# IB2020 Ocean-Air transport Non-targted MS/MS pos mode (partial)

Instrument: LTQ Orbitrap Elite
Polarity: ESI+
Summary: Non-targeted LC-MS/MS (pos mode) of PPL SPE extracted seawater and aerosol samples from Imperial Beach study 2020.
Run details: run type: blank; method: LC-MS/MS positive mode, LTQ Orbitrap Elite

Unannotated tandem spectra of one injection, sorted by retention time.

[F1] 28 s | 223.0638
| m/z | rel. int. |
|---|---|
| 61.918 | 27 |
| 90.047 | 30 |
| 150.838 | 32 |
| 205.232 | 31 |
| 214.029 | 37 |
| 223.063 | 100 |

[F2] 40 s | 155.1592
| m/z | rel. int. |
|---|---|
| 72.937 | 1 |
| 90.947 | 2 |
| 91.054 | 17 |
| 92.060 | 26 |
| 93.067 | 2 |
| 108.958 | 1 |
| 113.963 | 11 |
| 116.966 | 1 |
| 121.098 | 75 |
| 130.982 | 1 |
| 131.974 | 19 |
| 149.985 | 1 |
| 155.159 | 100 |

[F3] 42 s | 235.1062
| m/z | rel. int. |
|---|---|
| 53.908 | 1 |
| 65.973 | 1 |
| 73.968 | 1 |
| 111.053 | 17 |
| 113.964 | 3 |
| 123.924 | 1 |
| 131.114 | 1 |
| 131.974 | 3 |
| 151.039 | 45 |
| 160.943 | 1 |
| 170.061 | 1 |
| 183.922 | 1 |
| 229.928 | 2 |
| 235.106 | 100 |

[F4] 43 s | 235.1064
| m/z | rel. int. |
|---|---|
| 79.934 | 1 |
| 105.070 | 1 |
| 111.053 | 16 |
| 113.963 | 7 |
| 131.974 | 14 |
| 132.955 | 1 |
| 151.039 | 47 |
| 154.991 | 2 |
| 170.918 | 1 |
| 211.901 | 1 |
| 211.932 | 2 |
| 213.796 | 1 |
| 229.928 | 2 |
| 235.106 | 100 |

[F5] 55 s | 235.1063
| m/z | rel. int. |
|---|---|
| 111.053 | 15 |
| 113.963 | 2 |
| 131.974 | 4 |
| 151.039 | 44 |
| 154.989 | 1 |
| 163.027 | 1 |
| 179.106 | 1 |
| 181.038 | 1 |
| 207.032 | 1 |
| 207.054 | 6 |
| 211.930 | 1 |
| 229.927 | 1 |
| 229.983 | 1 |
| 235.106 | 100 |

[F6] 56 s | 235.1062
| m/z | rel. int. |
|---|---|
| 111.053 | 17 |
| 112.940 | 1 |
| 113.963 | 2 |
| 131.974 | 4 |
| 139.927 | 1 |
| 151.039 | 46 |
| 163.028 | 1 |
| 181.039 | 1 |
| 207.033 | 1 |
| 207.054 | 7 |
| 211.930 | 1 |
| 225.066 | 2 |
| 229.926 | 1 |
| 235.106 | 100 |

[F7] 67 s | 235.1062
| m/z | rel. int. |
|---|---|
| 56.049 | 1 |
| 111.053 | 17 |
| 113.963 | 2 |
| 120.104 | 1 |
| 131.974 | 3 |
| 134.177 | 1 |
| 151.039 | 51 |
| 160.805 | 1 |
| 169.931 | 1 |
| 207.054 | 1 |
| 229.928 | 2 |
| 235.106 | 100 |

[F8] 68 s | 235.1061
| m/z | rel. int. |
|---|---|
| 67.890 | 1 |
| 97.906 | 1 |
| 102.076 | 1 |
| 111.053 | 16 |
| 113.963 | 2 |
| 121.061 | 1 |
| 131.974 | 3 |
| 147.977 | 1 |
| 151.039 | 48 |
| 181.960 | 1 |
| 207.053 | 1 |
| 219.195 | 1 |
| 229.926 | 2 |
| 235.105 | 100 |

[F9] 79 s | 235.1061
| m/z | rel. int. |
|---|---|
| 70.894 | 1 |
| 111.053 | 16 |
| 113.109 | 1 |
| 113.963 | 2 |
| 123.988 | 1 |
| 127.120 | 1 |
| 131.974 | 2 |
| 151.039 | 47 |
| 153.985 | 1 |
| 189.002 | 1 |
| 211.928 | 1 |
| 229.928 | 1 |
| 235.106 | 100 |

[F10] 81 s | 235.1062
| m/z | rel. int. |
|---|---|
| 58.923 | 1 |
| 65.026 | 1 |
| 105.946 | 1 |
| 111.053 | 18 |
| 113.963 | 1 |
| 131.974 | 3 |
| 151.039 | 46 |
| 188.221 | 1 |
| 201.858 | 1 |
| 207.053 | 1 |
| 211.926 | 1 |
| 229.926 | 1 |
| 235.106 | 100 |

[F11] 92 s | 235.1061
| m/z | rel. int. |
|---|---|
| 61.012 | 1 |
| 61.966 | 1 |
| 111.053 | 17 |
| 113.963 | 1 |
| 131.974 | 2 |
| 150.119 | 1 |
| 151.039 | 46 |
| 161.068 | 1 |
| 187.971 | 1 |
| 203.925 | 1 |
| 215.160 | 1 |
| 223.936 | 1 |
| 229.928 | 2 |
| 235.105 | 100 |

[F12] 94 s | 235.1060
| m/z | rel. int. |
|---|---|
| 64.883 | 1 |
| 94.896 | 1 |
| 111.053 | 18 |
| 113.964 | 1 |
| 121.862 | 1 |
| 131.974 | 1 |
| 151.039 | 48 |
| 173.159 | 1 |
| 207.054 | 1 |
| 211.928 | 1 |
| 229.929 | 1 |
| 235.106 | 100 |

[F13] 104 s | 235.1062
| m/z | rel. int. |
|---|---|
| 60.062 | 1 |
| 84.072 | 1 |
| 111.053 | 17 |
| 113.963 | 1 |
| 131.973 | 2 |
| 151.039 | 50 |
| 160.851 | 1 |
| 207.053 | 1 |
| 211.926 | 1 |
| 229.926 | 1 |
| 235.106 | 100 |

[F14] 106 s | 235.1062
| m/z | rel. int. |
|---|---|
| 59.034 | 1 |
| 67.056 | 1 |
| 74.059 | 1 |
| 79.904 | 1 |
| 85.918 | 1 |
| 111.053 | 16 |
| 113.964 | 1 |
| 121.986 | 1 |
| 131.974 | 2 |
| 151.039 | 45 |
| 229.928 | 1 |
| 235.106 | 100 |

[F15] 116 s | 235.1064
| m/z | rel. int. |
|---|---|
| 55.996 | 1 |
| 57.041 | 1 |
| 83.071 | 1 |
| 95.932 | 1 |
| 104.064 | 1 |
| 111.053 | 15 |
| 121.041 | 1 |
| 131.974 | 1 |
| 151.039 | 44 |
| 229.221 | 1 |
| 229.927 | 1 |
| 235.106 | 100 |

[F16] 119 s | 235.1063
| m/z | rel. int. |
|---|---|
| 55.055 | 1 |
| 64.022 | 1 |
| 103.930 | 1 |
| 111.053 | 17 |
| 111.989 | 1 |
| 113.964 | 1 |
| 130.099 | 1 |
| 131.974 | 2 |
| 151.039 | 48 |
| 206.880 | 1 |
| 211.055 | 1 |
| 229.928 | 1 |
| 235.106 | 100 |

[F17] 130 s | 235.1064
| m/z | rel. int. |
|---|---|
| 65.977 | 1 |
| 83.085 | 7 |
| 101.096 | 2 |
| 111.053 | 17 |
| 113.964 | 1 |
| 131.974 | 2 |
| 135.048 | 1 |
| 137.919 | 1 |
| 151.039 | 49 |
| 183.932 | 1 |
| 235.106 | 100 |

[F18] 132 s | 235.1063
| m/z | rel. int. |
|---|---|
| 83.086 | 1 |
| 92.953 | 1 |
| 96.975 | 1 |
| 111.053 | 15 |
| 111.985 | 1 |
| 113.964 | 1 |
| 131.974 | 2 |
| 151.039 | 48 |
| 162.165 | 1 |
| 187.792 | 1 |
| 207.054 | 1 |
| 223.014 | 1 |
| 229.929 | 1 |
| 235.106 | 100 |

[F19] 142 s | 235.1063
| m/z | rel. int. |
|---|---|
| 65.035 | 1 |
| 106.082 | 1 |
| 111.053 | 17 |
| 127.961 | 1 |
| 151.039 | 49 |
| 151.856 | 1 |
| 179.936 | 1 |
| 190.067 | 1 |
| 199.999 | 1 |
| 207.054 | 1 |
| 235.106 | 100 |

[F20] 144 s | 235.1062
| m/z | rel. int. |
|---|---|
| 111.053 | 16 |
| 131.974 | 1 |
| 141.111 | 1 |
| 142.050 | 1 |
| 151.039 | 49 |
| 158.111 | 1 |
| 171.110 | 1 |
| 181.056 | 1 |
| 189.836 | 1 |
| 229.927 | 1 |
| 235.106 | 100 |

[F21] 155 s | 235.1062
| m/z | rel. int. |
|---|---|
| 56.004 | 1 |
| 56.984 | 1 |
| 67.071 | 1 |
| 111.053 | 18 |
| 131.973 | 2 |
| 151.039 | 47 |
| 202.996 | 1 |
| 211.926 | 1 |
| 229.928 | 1 |
| 235.106 | 100 |

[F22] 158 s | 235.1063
| m/z | rel. int. |
|---|---|
| 63.081 | 1 |
| 66.898 | 1 |
| 67.994 | 1 |
| 87.061 | 1 |
| 111.053 | 18 |
| 113.040 | 1 |
| 151.039 | 47 |
| 152.844 | 1 |
| 182.838 | 1 |
| 229.927 | 1 |
| 235.106 | 100 |

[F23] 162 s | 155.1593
| m/z | rel. int. |
|---|---|
| 91.054 | 15 |
| 92.060 | 27 |
| 93.066 | 2 |
| 121.098 | 71 |
| 155.159 | 100 |

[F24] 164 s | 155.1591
| m/z | rel. int. |
|---|---|
| 91.054 | 15 |
| 92.060 | 28 |
| 93.067 | 1 |
| 121.098 | 73 |
| 155.159 | 100 |

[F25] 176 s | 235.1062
| m/z | rel. int. |
|---|---|
| 78.872 | 1 |
| 79.974 | 1 |
| 93.861 | 1 |
| 107.965 | 1 |
| 109.955 | 1 |
| 111.053 | 17 |
| 151.039 | 47 |
| 172.177 | 1 |
| 174.995 | 1 |
| 221.848 | 1 |
| 235.106 | 100 |

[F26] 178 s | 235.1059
| m/z | rel. int. |
|---|---|
| 83.866 | 1 |
| 96.892 | 1 |
| 111.053 | 18 |
| 113.052 | 1 |
| 131.974 | 1 |
| 134.088 | 1 |
| 145.845 | 1 |
| 146.177 | 1 |
| 151.039 | 48 |
| 165.028 | 1 |
| 190.987 | 1 |
| 235.106 | 100 |

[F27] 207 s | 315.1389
| m/z | rel. int. |
|---|---|
| 80.093 | 2 |
| 104.929 | 2 |
| 108.137 | 2 |
| 120.922 | 2 |
| 127.131 | 8 |
| 149.112 | 5 |
| 154.108 | 5 |
| 167.798 | 2 |
| 170.085 | 11 |
| 171.120 | 29 |
| 193.102 | 100 |
| 274.801 | 2 |
| 276.873 | 2 |
| 315.138 | 68 |

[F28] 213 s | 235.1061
| m/z | rel. int. |
|---|---|
| 59.049 | 1 |
| 86.096 | 1 |
| 111.053 | 17 |
| 131.974 | 1 |
| 151.038 | 48 |
| 195.853 | 1 |
| 197.832 | 1 |
| 207.052 | 1 |
| 229.927 | 1 |
| 235.106 | 100 |

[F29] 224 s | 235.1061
| m/z | rel. int. |
|---|---|
| 62.048 | 1 |
| 75.929 | 1 |
| 80.087 | 1 |
| 86.863 | 1 |
| 111.053 | 16 |
| 151.039 | 46 |
| 207.053 | 1 |
| 235.106 | 100 |

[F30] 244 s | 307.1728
| m/z | rel. int. |
|---|---|
| 85.084 | 1 |
| 105.033 | 1 |
| 153.110 | 1 |
| 185.136 | 100 |
| 186.139 | 8 |
| 275.146 | 1 |
| 307.173 | 76 |

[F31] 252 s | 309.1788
| m/z | rel. int. |
|---|---|
| 85.084 | 1 |
| 105.034 | 1 |
| 106.036 | 1 |
| 153.110 | 1 |
| 154.114 | 1 |
| 185.136 | 27 |
| 186.139 | 32 |
| 187.142 | 32 |
| 277.152 | 1 |
| 309.178 | 100 |

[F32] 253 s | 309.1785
| m/z | rel. int. |
|---|---|
| 85.084 | 1 |
| 105.033 | 1 |
| 153.110 | 1 |
| 154.113 | 1 |
| 185.136 | 26 |
| 186.139 | 33 |
| 187.142 | 32 |
| 277.152 | 1 |
| 307.153 | 1 |
| 309.178 | 100 |

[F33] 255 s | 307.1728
| m/z | rel. int. |
|---|---|
| 85.084 | 1 |
| 105.033 | 1 |
| 153.110 | 1 |
| 185.136 | 100 |
| 186.139 | 7 |
| 275.147 | 1 |
| 307.173 | 85 |

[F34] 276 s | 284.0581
| m/z | rel. int. |
|---|---|
| 56.051 | 5 |
| 110.878 | 6 |
| 116.879 | 6 |
| 182.008 | 6 |
| 254.056 | 6 |
| 261.041 | 100 |
| 266.929 | 6 |
| 279.052 | 17 |

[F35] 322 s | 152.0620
| m/z | rel. int. |
|---|---|
| 103.054 | 1 |
| 127.055 | 1 |
| 145.065 | 2 |
| 146.068 | 1 |
| 150.047 | 1 |
| 152.062 | 100 |

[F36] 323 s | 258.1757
| m/z | rel. int. |
|---|---|
| 61.090 | 3 |
| 120.845 | 3 |
| 167.085 | 31 |
| 168.089 | 73 |
| 169.092 | 100 |
| 183.119 | 4 |

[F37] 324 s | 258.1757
| m/z | rel. int. |
|---|---|
| 54.980 | 2 |
| 59.026 | 3 |
| 69.905 | 2 |
| 105.979 | 3 |
| 113.848 | 3 |
| 146.921 | 2 |
| 149.993 | 3 |
| 151.045 | 4 |
| 154.827 | 2 |
| 167.085 | 33 |
| 168.089 | 72 |
| 169.092 | 100 |
| 203.020 | 2 |
| 237.746 | 2 |

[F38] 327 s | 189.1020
| m/z | rel. int. |
|---|---|
| 137.986 | 5 |
| 165.982 | 15 |
| 189.102 | 100 |

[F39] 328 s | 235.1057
| m/z | rel. int. |
|---|---|
| 76.923 | 1 |
| 77.002 | 1 |
| 98.893 | 1 |
| 106.986 | 1 |
| 111.053 | 15 |
| 118.133 | 1 |
| 151.039 | 47 |
| 170.020 | 1 |
| 207.054 | 2 |
| 210.008 | 1 |
| 227.207 | 1 |
| 235.106 | 100 |

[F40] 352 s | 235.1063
| m/z | rel. int. |
|---|---|
| 57.963 | 1 |
| 111.053 | 25 |
| 127.121 | 1 |
| 144.095 | 1 |
| 150.046 | 1 |
| 151.039 | 69 |
| 165.072 | 1 |
| 174.041 | 1 |
| 192.787 | 1 |
| 207.053 | 1 |
| 218.841 | 1 |
| 235.106 | 100 |

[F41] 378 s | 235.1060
| m/z | rel. int. |
|---|---|
| 50.050 | 1 |
| 66.093 | 1 |
| 97.080 | 1 |
| 110.894 | 1 |
| 111.053 | 18 |
| 111.080 | 1 |
| 113.962 | 1 |
| 127.138 | 1 |
| 138.109 | 1 |
| 151.039 | 47 |
| 151.986 | 1 |
| 210.917 | 1 |
| 229.929 | 1 |
| 235.106 | 100 |

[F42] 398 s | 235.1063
| m/z | rel. int. |
|---|---|
| 54.928 | 1 |
| 63.030 | 1 |
| 111.053 | 16 |
| 118.131 | 1 |
| 120.862 | 1 |
| 149.192 | 1 |
| 151.039 | 46 |
| 196.190 | 1 |
| 197.187 | 1 |
| 235.106 | 100 |

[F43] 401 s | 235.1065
| m/z | rel. int. |
|---|---|
| 51.951 | 1 |
| 104.882 | 1 |
| 111.053 | 14 |
| 125.876 | 1 |
| 151.039 | 46 |
| 165.892 | 1 |
| 176.971 | 1 |
| 184.949 | 1 |
| 235.106 | 100 |

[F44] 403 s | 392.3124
| m/z | rel. int. |
|---|---|
| 54.977 | 4 |
| 215.180 | 4 |
| 221.154 | 8 |
| 226.929 | 4 |
| 229.194 | 5 |
| 247.170 | 6 |
| 249.184 | 4 |
| 261.185 | 7 |
| 275.202 | 9 |
| 321.258 | 5 |
| 339.268 | 8 |
| 357.278 | 100 |
| 374.304 | 79 |
| 392.317 | 11 |

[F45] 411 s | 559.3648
| m/z | rel. int. |
|---|---|
| 71.001 | 6 |
| 72.045 | 5 |
| 84.870 | 5 |
| 103.979 | 5 |
| 111.919 | 6 |
| 169.958 | 6 |
| 266.266 | 7 |
| 277.016 | 6 |
| 280.101 | 10 |
| 302.989 | 7 |
| 308.740 | 6 |
| 351.098 | 6 |
| 541.360 | 26 |
| 559.372 | 100 |

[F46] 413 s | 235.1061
| m/z | rel. int. |
|---|---|
| 79.004 | 1 |
| 106.961 | 1 |
| 111.053 | 18 |
| 149.895 | 1 |
| 151.039 | 50 |
| 179.015 | 1 |
| 216.948 | 1 |
| 230.810 | 1 |
| 235.106 | 100 |

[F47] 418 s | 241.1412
| m/z | rel. int. |
|---|---|
| 58.990 | 3 |
| 59.010 | 3 |
| 59.021 | 3 |
| 60.038 | 3 |
| 72.083 | 4 |
| 79.041 | 4 |
| 198.853 | 4 |
| 241.140 | 100 |

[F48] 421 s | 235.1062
| m/z | rel. int. |
|---|---|
| 64.945 | 1 |
| 111.053 | 18 |
| 126.890 | 1 |
| 134.094 | 1 |
| 145.087 | 1 |
| 151.038 | 50 |
| 164.045 | 1 |
| 174.867 | 1 |
| 235.106 | 100 |

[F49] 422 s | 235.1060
| m/z | rel. int. |
|---|---|
| 61.049 | 1 |
| 66.920 | 1 |
| 111.053 | 17 |
| 119.024 | 1 |
| 139.035 | 1 |
| 151.039 | 54 |
| 207.055 | 1 |
| 217.082 | 1 |
| 235.106 | 100 |

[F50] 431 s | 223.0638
| m/z | rel. int. |
|---|---|
| 65.884 | 4 |
| 66.052 | 4 |
| 111.909 | 5 |
| 138.833 | 5 |
| 193.114 | 6 |
| 207.032 | 12 |
| 223.063 | 100 |

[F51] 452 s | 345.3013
| m/z | rel. int. |
|---|---|
| 57.949 | 5 |
| 61.912 | 6 |
| 65.087 | 5 |
| 77.913 | 5 |
| 156.070 | 5 |
| 171.960 | 5 |
| 226.215 | 7 |
| 240.232 | 40 |
| 241.235 | 48 |
| 242.238 | 100 |
| 267.069 | 6 |

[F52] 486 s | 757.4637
| m/z | rel. int. |
|---|---|
| 64.078 | 5 |
| 125.980 | 5 |
| 136.870 | 5 |
| 178.921 | 5 |
| 189.006 | 5 |
| 205.902 | 5 |
| 359.328 | 5 |
| 440.453 | 6 |
| 603.270 | 6 |
| 661.411 | 9 |
| 679.428 | 34 |
| 697.441 | 79 |
| 739.447 | 20 |
| 757.462 | 100 |

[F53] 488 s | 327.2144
| m/z | rel. int. |
|---|---|
| 60.032 | 1 |
| 87.882 | 1 |
| 98.984 | 41 |
| 116.995 | 4 |
| 140.010 | 1 |
| 157.822 | 1 |
| 159.041 | 1 |
| 174.992 | 10 |
| 187.026 | 1 |
| 248.791 | 1 |
| 261.060 | 1 |
| 280.108 | 1 |
| 291.051 | 1 |
| 327.214 | 100 |

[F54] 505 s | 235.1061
| m/z | rel. int. |
|---|---|
| 56.017 | 1 |
| 67.895 | 1 |
| 78.034 | 1 |
| 79.934 | 2 |
| 104.998 | 1 |
| 111.053 | 16 |
| 119.068 | 1 |
| 151.039 | 46 |
| 158.141 | 1 |
| 181.952 | 1 |
| 184.238 | 2 |
| 207.051 | 2 |
| 215.182 | 1 |
| 235.106 | 100 |

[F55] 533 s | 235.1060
| m/z | rel. int. |
|---|---|
| 111.053 | 20 |
| 151.039 | 51 |
| 152.042 | 3 |
| 235.106 | 100 |

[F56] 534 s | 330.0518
| m/z | rel. int. |
|---|---|
| 289.023 | 4 |
| 307.035 | 59 |
| 325.046 | 100 |
| 330.051 | 13 |

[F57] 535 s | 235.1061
| m/z | rel. int. |
|---|---|
| 111.053 | 16 |
| 151.039 | 44 |
| 235.106 | 100 |

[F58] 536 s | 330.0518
| m/z | rel. int. |
|---|---|
| 64.038 | 2 |
| 99.072 | 2 |
| 215.089 | 2 |
| 268.184 | 2 |
| 289.028 | 4 |
| 307.035 | 57 |
| 325.046 | 100 |
| 330.052 | 14 |

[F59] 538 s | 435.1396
| m/z | rel. int. |
|---|---|
| 229.031 | 1 |
| 243.046 | 2 |
| 257.062 | 2 |
| 351.071 | 2 |
| 367.066 | 1 |
| 369.081 | 2 |
| 371.093 | 3 |
| 389.107 | 16 |
| 394.111 | 12 |
| 407.118 | 67 |
| 412.123 | 100 |
| 425.126 | 1 |
| 430.134 | 91 |
| 435.139 | 16 |

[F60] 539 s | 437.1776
| m/z | rel. int. |
|---|---|
| 191.036 | 5 |
| 205.051 | 4 |
| 232.075 | 9 |
| 233.083 | 24 |
| 246.091 | 11 |
| 247.098 | 7 |
| 274.123 | 4 |
| 334.166 | 33 |
| 352.177 | 8 |
| 391.108 | 4 |
| 396.111 | 7 |
| 409.117 | 16 |
| 414.123 | 38 |
| 432.133 | 100 |

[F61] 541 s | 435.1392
| m/z | rel. int. |
|---|---|
| 269.097 | 2 |
| 285.094 | 3 |
| 351.070 | 3 |
| 353.087 | 2 |
| 367.064 | 2 |
| 369.081 | 8 |
| 387.089 | 2 |
| 389.107 | 21 |
| 394.111 | 9 |
| 407.118 | 100 |
| 412.123 | 65 |
| 425.128 | 3 |
| 430.134 | 60 |
| 435.138 | 9 |

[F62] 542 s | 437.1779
| m/z | rel. int. |
|---|---|
| 218.060 | 23 |
| 219.068 | 50 |
| 231.068 | 10 |
| 232.076 | 46 |
| 233.083 | 13 |
| 274.124 | 8 |
| 299.024 | 11 |
| 311.024 | 11 |
| 353.073 | 10 |
| 391.107 | 8 |
| 409.118 | 50 |
| 414.124 | 35 |
| 427.128 | 8 |
| 432.134 | 100 |

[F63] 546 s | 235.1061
| m/z | rel. int. |
|---|---|
| 111.053 | 15 |
| 151.039 | 43 |
| 235.106 | 100 |

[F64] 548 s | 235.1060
| m/z | rel. int. |
|---|---|
| 111.053 | 16 |
| 151.039 | 46 |
| 235.106 | 100 |

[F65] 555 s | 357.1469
| m/z | rel. int. |
|---|---|
| 80.906 | 1 |
| 98.958 | 1 |
| 157.034 | 1 |
| 181.862 | 1 |
| 186.122 | 1 |
| 188.101 | 1 |
| 214.081 | 1 |
| 257.149 | 1 |
| 262.100 | 1 |
| 296.294 | 10 |
| 327.834 | 1 |
| 357.146 | 100 |

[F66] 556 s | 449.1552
| m/z | rel. int. |
|---|---|
| 89.866 | 4 |
| 91.928 | 4 |
| 218.268 | 4 |
| 274.098 | 4 |
| 284.987 | 4 |
| 365.082 | 6 |
| 383.096 | 7 |
| 392.968 | 4 |
| 403.122 | 17 |
| 408.129 | 10 |
| 421.133 | 100 |
| 426.138 | 82 |
| 444.149 | 86 |
| 449.150 | 6 |

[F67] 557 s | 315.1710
| m/z | rel. int. |
|---|---|
| 114.961 | 5 |
| 115.967 | 2 |
| 116.974 | 1 |
| 153.102 | 5 |
| 154.108 | 49 |
| 155.112 | 4 |
| 170.086 | 92 |
| 171.089 | 7 |
| 181.087 | 2 |
| 186.165 | 4 |
| 283.115 | 1 |
| 315.171 | 100 |

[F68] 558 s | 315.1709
| m/z | rel. int. |
|---|---|
| 114.961 | 3 |
| 115.968 | 1 |
| 116.974 | 1 |
| 153.102 | 3 |
| 154.109 | 36 |
| 155.112 | 2 |
| 170.086 | 70 |
| 171.089 | 5 |
| 181.087 | 2 |
| 186.165 | 3 |
| 216.157 | 1 |
| 283.115 | 1 |
| 315.171 | 100 |

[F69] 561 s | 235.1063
| m/z | rel. int. |
|---|---|
| 111.053 | 17 |
| 151.039 | 44 |
| 179.106 | 3 |
| 235.106 | 100 |

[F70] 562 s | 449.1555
| m/z | rel. int. |
|---|---|
| 287.146 | 3 |
| 319.188 | 4 |
| 326.962 | 5 |
| 365.087 | 6 |
| 367.106 | 3 |
| 369.085 | 4 |
| 383.097 | 19 |
| 385.116 | 5 |
| 403.123 | 25 |
| 408.130 | 6 |
| 421.134 | 100 |
| 426.139 | 50 |
| 444.150 | 47 |
| 449.153 | 5 |

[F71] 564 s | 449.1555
| m/z | rel. int. |
|---|---|
| 243.046 | 3 |
| 257.063 | 4 |
| 271.078 | 2 |
| 365.087 | 4 |
| 367.100 | 2 |
| 383.097 | 10 |
| 385.110 | 3 |
| 403.123 | 21 |
| 408.127 | 13 |
| 421.134 | 94 |
| 426.139 | 100 |
| 439.146 | 2 |
| 444.150 | 97 |
| 449.154 | 13 |

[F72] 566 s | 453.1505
| m/z | rel. int. |
|---|---|
| 207.047 | 10 |
| 247.042 | 12 |
| 248.086 | 13 |
| 249.094 | 23 |
| 261.057 | 9 |
| 262.102 | 13 |
| 263.110 | 5 |
| 275.073 | 12 |
| 290.134 | 6 |
| 350.178 | 23 |
| 425.130 | 14 |
| 430.135 | 25 |
| 448.145 | 100 |
| 453.152 | 8 |

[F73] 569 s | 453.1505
| m/z | rel. int. |
|---|---|
| 220.055 | 13 |
| 233.025 | 15 |
| 234.070 | 42 |
| 235.078 | 34 |
| 248.086 | 44 |
| 289.086 | 11 |
| 290.133 | 13 |
| 313.019 | 16 |
| 341.049 | 17 |
| 355.064 | 21 |
| 369.081 | 15 |
| 425.130 | 49 |
| 430.134 | 20 |
| 448.145 | 100 |

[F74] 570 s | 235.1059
| m/z | rel. int. |
|---|---|
| 111.053 | 17 |
| 151.039 | 49 |
| 235.106 | 100 |

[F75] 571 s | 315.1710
| m/z | rel. int. |
|---|---|
| 114.961 | 3 |
| 115.967 | 1 |
| 116.974 | 1 |
| 132.971 | 1 |
| 153.102 | 3 |
| 154.108 | 30 |
| 170.085 | 62 |
| 181.087 | 2 |
| 186.164 | 3 |
| 250.052 | 1 |
| 251.059 | 1 |
| 283.115 | 2 |
| 315.170 | 100 |

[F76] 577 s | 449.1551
| m/z | rel. int. |
|---|---|
| 312.947 | 3 |
| 367.101 | 3 |
| 379.088 | 2 |
| 381.081 | 1 |
| 383.097 | 13 |
| 385.110 | 3 |
| 401.107 | 3 |
| 403.123 | 29 |
| 406.114 | 2 |
| 408.129 | 2 |
| 421.134 | 100 |
| 426.139 | 11 |
| 439.143 | 2 |
| 444.151 | 8 |

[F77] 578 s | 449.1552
| m/z | rel. int. |
|---|---|
| 312.945 | 3 |
| 365.082 | 1 |
| 367.099 | 4 |
| 379.084 | 2 |
| 381.081 | 2 |
| 383.096 | 13 |
| 385.110 | 3 |
| 401.107 | 3 |
| 403.122 | 31 |
| 408.128 | 2 |
| 421.133 | 100 |
| 426.139 | 11 |
| 439.141 | 1 |
| 444.150 | 11 |

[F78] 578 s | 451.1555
| m/z | rel. int. |
|---|---|
| 204.044 | 34 |
| 205.052 | 20 |
| 218.060 | 47 |
| 285.009 | 30 |
| 288.138 | 12 |
| 297.008 | 41 |
| 299.025 | 18 |
| 311.024 | 19 |
| 325.040 | 15 |
| 339.055 | 20 |
| 367.087 | 21 |
| 423.134 | 100 |
| 441.144 | 16 |
| 446.150 | 24 |

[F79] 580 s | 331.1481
| m/z | rel. int. |
|---|---|
| 114.961 | 6 |
| 115.967 | 1 |
| 145.990 | 12 |
| 153.103 | 2 |
| 154.108 | 20 |
| 155.007 | 1 |
| 164.001 | 39 |
| 170.085 | 66 |
| 179.053 | 25 |
| 181.086 | 4 |
| 186.164 | 23 |
| 202.142 | 52 |
| 234.113 | 5 |
| 331.147 | 100 |

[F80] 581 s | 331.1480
| m/z | rel. int. |
|---|---|
| 114.960 | 2 |
| 118.953 | 1 |
| 145.990 | 15 |
| 148.023 | 2 |
| 153.102 | 2 |
| 154.108 | 30 |
| 164.001 | 57 |
| 165.006 | 2 |
| 170.085 | 38 |
| 179.053 | 37 |
| 186.164 | 40 |
| 202.142 | 67 |
| 234.114 | 9 |
| 331.148 | 100 |

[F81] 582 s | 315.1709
| m/z | rel. int. |
|---|---|
| 114.961 | 2 |
| 115.968 | 1 |
| 116.974 | 1 |
| 153.102 | 2 |
| 154.108 | 31 |
| 170.085 | 61 |
| 181.087 | 2 |
| 186.164 | 3 |
| 251.058 | 1 |
| 283.113 | 2 |
| 315.170 | 100 |

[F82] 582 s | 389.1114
| m/z | rel. int. |
|---|---|
| 73.963 | 6 |
| 135.863 | 6 |
| 137.096 | 60 |
| 153.008 | 7 |
| 183.101 | 8 |
| 186.842 | 6 |
| 218.067 | 6 |
| 221.772 | 6 |
| 251.006 | 100 |
| 264.905 | 6 |
| 307.258 | 7 |
| 315.854 | 6 |
| 341.061 | 7 |
| 374.388 | 7 |

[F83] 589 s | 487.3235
| m/z | rel. int. |
|---|---|
| 72.916 | 3 |
| 80.948 | 8 |
| 100.080 | 3 |
| 125.935 | 4 |
| 146.876 | 3 |
| 179.813 | 4 |
| 206.013 | 4 |
| 365.247 | 4 |
| 371.162 | 100 |
| 389.172 | 6 |
| 406.491 | 4 |
| 432.273 | 4 |

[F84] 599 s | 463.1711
| m/z | rel. int. |
|---|---|
| 243.046 | 2 |
| 379.102 | 2 |
| 381.123 | 2 |
| 395.098 | 2 |
| 397.113 | 10 |
| 399.127 | 3 |
| 415.125 | 2 |
| 417.138 | 19 |
| 422.143 | 7 |
| 435.149 | 100 |
| 440.154 | 46 |
| 453.158 | 2 |
| 458.165 | 51 |
| 463.175 | 8 |

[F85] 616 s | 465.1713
| m/z | rel. int. |
|---|---|
| 204.044 | 30 |
| 205.052 | 14 |
| 218.060 | 51 |
| 285.008 | 27 |
| 297.008 | 48 |
| 299.024 | 25 |
| 311.024 | 22 |
| 325.040 | 24 |
| 339.056 | 20 |
| 353.072 | 20 |
| 381.102 | 26 |
| 395.102 | 16 |
| 437.149 | 100 |
| 455.161 | 15 |

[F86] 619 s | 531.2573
| m/z | rel. int. |
|---|---|
| 411.307 | 3 |
| 412.311 | 1 |
| 451.300 | 1 |
| 531.257 | 100 |

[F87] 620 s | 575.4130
| m/z | rel. int. |
|---|---|
| 455.334 | 1 |
| 575.411 | 100 |

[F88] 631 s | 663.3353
| m/z | rel. int. |
|---|---|
| 543.387 | 3 |
| 544.388 | 1 |
| 663.335 | 100 |

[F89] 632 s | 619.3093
| m/z | rel. int. |
|---|---|
| 499.358 | 4 |
| 539.345 | 1 |
| 619.308 | 100 |

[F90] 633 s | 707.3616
| m/z | rel. int. |
|---|---|
| 587.412 | 2 |
| 588.414 | 1 |
| 707.361 | 100 |

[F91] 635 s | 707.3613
| m/z | rel. int. |
|---|---|
| 587.411 | 2 |
| 588.412 | 1 |
| 707.361 | 100 |
